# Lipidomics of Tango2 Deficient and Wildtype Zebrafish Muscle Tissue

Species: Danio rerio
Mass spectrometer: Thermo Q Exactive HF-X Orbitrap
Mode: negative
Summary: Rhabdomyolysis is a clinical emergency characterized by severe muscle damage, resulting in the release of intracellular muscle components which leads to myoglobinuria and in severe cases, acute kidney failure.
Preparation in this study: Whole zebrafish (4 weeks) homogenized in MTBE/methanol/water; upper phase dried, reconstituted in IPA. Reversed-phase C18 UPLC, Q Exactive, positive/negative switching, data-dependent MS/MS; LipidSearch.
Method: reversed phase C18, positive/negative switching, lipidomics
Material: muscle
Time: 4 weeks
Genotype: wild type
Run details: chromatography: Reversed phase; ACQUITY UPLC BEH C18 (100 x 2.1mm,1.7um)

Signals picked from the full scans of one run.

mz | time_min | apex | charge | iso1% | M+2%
771.6394 | 11.71 | 1.6e6 | - | - | -
731.6949 | 11.71 | 1.3e6 | 1 | 62 | -
831.6632 | 11.71 | 1.3e6 | 1 | 43 | -
749.7058 | 11.71 | 1.1e6 | - | - | -
599.5308 | 11.71 | 1.0e6 | 1 | 47 | -
648.5605 | 11.71 | 7.7e5 | - | - | -
812.6224 | 11.71 | 7.3e5 | 1 | 63 | -
602.5537 | 11.71 | 5.0e5 | - | - | -
1552.2272 | 11.71 | 4.3e5 | - | - | -
870.5726 | 11.71 | 3.9e5 | - | - | -
956.7061 | 11.71 | 3.7e5 | - | - | -
822.6096 | 11.73 | 2.9e6 | - | - | -
830.6424 | 11.73 | 2.4e6 | - | - | -
716.5564 | 11.73 | 1.9e6 | - | - | -
1335.8567 | 11.73 | 9.8e5 | 1 | 86 | -
837.5981 | 11.73 | 5.9e5 | - | - | -
836.5962 | 11.73 | 4.5e5 | - | - | -
1622.2567 | 11.73 | 3.3e5 | - | - | -
266.1518 | 11.73 | 2.9e5 | - | - | -
816.6164 | 11.75 | 2.9e6 | - | - | -
740.5625 | 11.75 | 2.1e6 | 1 | 43 | -
737.5973 | 11.75 | 1.8e6 | 1 | 41 | -
857.6795 | 11.75 | 1.7e6 | - | - | -
974.6693 | 11.75 | 1.6e6 | 1 | 54 | -
756.5940 | 11.75 | 1.5e6 | - | - | -
612.5591 | 11.75 | 1.4e6 | 1 | 48 | -
566.5537 | 11.75 | 1.2e6 | - | - | -
1596.2433 | 11.75 | 5.4e5 | 1 | 85 | -
636.5970 | 11.75 | 5.3e5 | - | - | -
521.0224 | 11.75 | 4.2e5 | - | - | -
878.5000 | 11.75 | 3.2e5 | - | - | -
732.5574 | 11.77 | 2.8e6 | 1 | 49 | 14
789.6523 | 11.77 | 1.9e6 | 1 | 55 | -
797.6562 | 11.77 | 1.7e6 | - | - | -
1309.8398 | 11.77 | 1.6e6 | 1 | 67 | 36
900.6530 | 11.77 | 1.5e6 | 1 | 47 | -
845.6685 | 11.77 | 1.4e6 | - | - | -
930.6956 | 11.77 | 1.1e6 | 1 | 46 | -
864.6716 | 11.77 | 6.8e5 | - | - | -
862.5858 | 11.77 | 6.7e5 | - | - | -
